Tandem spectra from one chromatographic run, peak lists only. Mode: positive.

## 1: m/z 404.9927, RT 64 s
404.9928 4
392.0325 4
369.2007 18
363.9229 3
358.9853 6
341.0228 4
336.0438 3
313.0254 60
296.0197 6
295.0586 15
295.0151 82
278.0518 7
277.0488 100
259.0384 22
247.0370 7
242.0325 6
232.0275 4
231.0441 7
229.0282 15
224.0229 21
206.0110 3
191.9734 4
174.0071 12
155.9970 12
84.9112 3
64.8999 3

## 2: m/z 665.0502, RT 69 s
608.3905 4
553.3375 3
552.3336 10
496.2641 18
495.2650 8
440.2048 11
439.2020 4
384.1411 6
383.1407 4
345.0183 90
344.0244 17
343.0213 100
342.9799 4

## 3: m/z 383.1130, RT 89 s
337.0529 11
321.0382 4
320.0458 5
319.0418 32
303.0289 13
302.0336 26
301.0313 100
291.0277 13
290.0336 18
289.0314 78
259.0218 16
249.1062 3
247.0214 8
235.0956 8
190.0859 4
178.0419 3
148.0756 8
121.0646 4
118.0647 4

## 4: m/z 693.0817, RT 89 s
360.0376 4
359.0342 85
358.0399 19
357.0368 100

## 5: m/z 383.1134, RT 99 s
337.0523 10
321.0401 6
320.0459 8
319.0409 32
303.0279 19
302.0344 26
301.0312 100
291.0287 12
290.0350 17
289.0313 78
259.0206 15
247.0205 7
235.0959 8
190.0859 10
130.0650 7
118.0650 5

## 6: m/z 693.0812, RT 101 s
360.0365 8
359.0342 92
358.0407 23
357.0371 100
71.0032 4

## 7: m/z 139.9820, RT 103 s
139.9819 74
125.0470 11
117.9657 6
116.9659 100
115.9700 4
98.9553 5
97.0647 5
95.0853 4
95.0490 4
93.0697 3
83.0491 3
80.9449 8

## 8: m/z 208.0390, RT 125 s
191.0692 6
185.9873 22
184.9689 9
167.9766 15
167.1062 4
167.0694 4
167.0124 5
166.0858 4
166.0318 8
163.0959 3
162.0909 21
162.0067 10
157.9924 9
151.0388 4
149.0959 5
149.0227 4
147.0439 6
143.9966 62
125.9860 19
124.0731 14
121.0840 5
120.9806 13
120.0806 47
108.0444 4
107.0102 8
102.9701 25
93.0697 4
84.9595 100

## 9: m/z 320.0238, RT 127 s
320.0239 17
298.0112 5
297.0079 56
281.9842 7
278.9973 30
273.0273 3
255.0166 6
182.0527 7
181.0493 100
103.0946 3
102.0915 3

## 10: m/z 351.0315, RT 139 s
351.0331 4
329.0195 6
328.0153 50
310.0041 20
305.0485 13
291.9940 5
286.0051 6
283.0120 10
282.0100 100
263.9996 41
258.0101 20
249.1071 7
239.9984 11
235.0961 10
116.0704 12

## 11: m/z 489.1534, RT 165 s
489.1535 32
471.1434 7
427.1520 3
305.0802 11
300.0748 35
283.0676 7
282.0644 100
277.0860 3
264.0533 12
256.0853 4
255.0728 3
254.0695 56
238.0746 23
236.0590 18
220.0641 3
156.0328 5
138.0225 3

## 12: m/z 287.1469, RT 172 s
225.1091 15
195.0983 15
181.0830 27
177.0881 3
165.0882 7
163.0724 100
151.0724 18
113.0595 54

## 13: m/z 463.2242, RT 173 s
463.2241 23
250.1097 6
249.1067 100
237.1066 13
205.0805 19

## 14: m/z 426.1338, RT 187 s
426.1335 100
384.7344 1
326.1853 3
257.1597 1
256.1563 15
255.1487 9
202.1070 2
184.1328 1
123.1167 1

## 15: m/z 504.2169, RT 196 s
377.2132 6
359.2036 3
301.1611 12
284.1529 3
283.1508 51
269.1349 4
253.1405 5
208.1019 5
207.0985 100
178.0920 4
177.0880 93

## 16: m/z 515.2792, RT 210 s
515.2863 11
421.2155 22
389.1904 31
357.1644 34
301.1609 19
283.1503 23
269.1351 34
255.1189 6
253.1409 15
239.1249 49
237.1092 8
227.1241 13
225.1093 19
223.1299 8
215.1244 6
209.1146 15
207.0985 100
197.1143 7
195.0987 85
183.0986 27
181.0832 7
177.0881 66
165.0881 63
163.0724 59
153.0881 19
151.0724 27
139.0726 8
137.0595 6

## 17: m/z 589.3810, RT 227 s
311.2033 11
310.1983 100
308.1838 4
303.1762 4
302.1721 21

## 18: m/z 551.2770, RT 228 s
551.2769 41
369.1850 15
338.1617 7
337.1588 100
325.1588 29
293.1329 27
249.1067 33
237.1067 5
205.0806 14

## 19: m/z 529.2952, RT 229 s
433.2156 11
357.1633 6
344.1735 14
327.1684 6
326.1630 27
315.1770 11
308.1526 5
301.1615 18
284.1535 5
283.1510 59
271.1510 7
269.1351 14
253.1404 13
239.1248 24
237.1087 7
225.1092 11
223.1294 14
209.1144 7
208.1020 8
207.0987 100
195.0987 50
183.0987 10
178.0922 7
177.0881 79
165.0881 41
163.0724 21
153.0881 6
151.0725 10

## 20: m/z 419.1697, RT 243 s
419.1738 77
401.1577 6
383.1478 13
369.1325 4
363.1118 5
351.1222 8
343.1161 9
339.1205 3
331.1133 14
330.1090 100
323.1261 5
316.0889 7
315.0857 49
291.1006 5
263.1061 3
247.0961 11
217.0854 12
205.0856 11
203.0530 5
187.0749 4
181.0494 5
173.0594 5
167.0700 40
161.0594 3
159.0801 4
107.0490 6

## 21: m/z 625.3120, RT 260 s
625.3124 13
596.3040 6
595.3020 48
564.2775 13
563.2755 100
531.2498 12
399.1954 12
369.1846 34
367.1690 25
338.1611 7
337.1586 89
325.1593 3
293.1326 13
279.1174 3
261.1064 21
250.1088 5
249.1065 92
217.0804 32
207.0984 6
177.0879 5

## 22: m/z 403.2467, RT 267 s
386.2396 17
385.2367 100
367.2257 32
357.2417 35
349.2158 9
339.2308 13
325.2164 10
313.2155 11
287.2006 9
287.1645 16
283.1695 9
275.1642 11
241.1584 11
215.1426 8
199.1114 9
165.0906 13
137.0958 20
123.1165 10
121.1011 9
119.0852 8
107.0854 12
99.0803 8
97.0647 10
95.0853 18
95.0489 9
85.0647 30
81.0698 13
69.0698 12

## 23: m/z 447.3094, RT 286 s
447.3126 53
430.3039 7
429.2993 39
428.2857 8
419.2643 8
412.2928 7
411.2882 41
410.2752 9
393.2787 12
371.2580 8
320.1964 13
288.2035 9
287.2001 58
270.1932 15
269.1896 100
251.1788 24
214.1066 7
159.1165 7
157.1008 9
145.1010 8
133.1009 9
121.1012 7
113.0595 8
109.1010 7
107.0853 9
95.0842 9
85.0636 13
81.0688 8

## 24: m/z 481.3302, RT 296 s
481.3339 85
464.3244 16
463.3211 79
445.3120 13
369.2413 13
351.2309 41
285.1847 14
241.1399 18
203.1428 17
183.1165 17
177.1271 31
167.1064 31
163.1114 62
157.1010 14
149.0959 13
145.1009 15
139.1116 29
123.1165 13
122.0962 16
121.1010 29
109.1010 15
107.0853 19
105.0697 21
97.0647 100
95.0854 20
93.0697 14
81.0697 14
69.0699 70

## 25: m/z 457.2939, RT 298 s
457.2892 98
440.2855 17
439.2825 100
421.2722 83
403.2615 26
393.2781 18
299.1614 18
281.1510 29
243.1374 20
227.1424 18
225.1266 25
199.1114 16
177.1271 20
161.1321 17
135.1165 35
123.1166 45
121.1009 24
119.0853 17
111.0802 21
109.1010 19
107.0853 31
95.0854 42
93.0697 20
83.0853 30
81.0697 46
71.0855 29
69.0698 30
55.0544 16

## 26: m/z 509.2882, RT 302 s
509.2932 91
492.2823 15
491.2784 77
473.2715 5
463.2846 6
395.2220 4
273.1472 3
245.1531 6
245.1170 6
231.1373 4
201.1272 4
137.0958 4
123.1167 4
123.0801 4
121.1011 3
109.1011 3
109.0646 4
97.0647 100
95.0854 6
81.0698 4
69.0699 70

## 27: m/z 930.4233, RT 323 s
662.2267 19
661.2234 100
601.2032 7
574.2111 7
573.2076 36
545.2128 3
292.1877 5

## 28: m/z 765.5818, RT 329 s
765.5815 100
748.5744 3
747.5721 10

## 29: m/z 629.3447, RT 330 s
315.1773 3
301.1610 17
284.1537 5
283.1507 61
269.1348 5
253.1404 5
208.1018 4
207.0985 100
178.0921 3
177.0879 97

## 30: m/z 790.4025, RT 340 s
388.1956 12
387.1921 100
332.1332 9
331.1297 92
275.0674 7
231.0777 5
175.0151 13
83.0490 5

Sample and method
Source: Alternaria
Mass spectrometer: Q Exactive
Sample: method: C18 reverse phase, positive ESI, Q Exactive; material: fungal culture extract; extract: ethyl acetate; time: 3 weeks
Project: Chemical and Genetic Fungal Diversity
Accession: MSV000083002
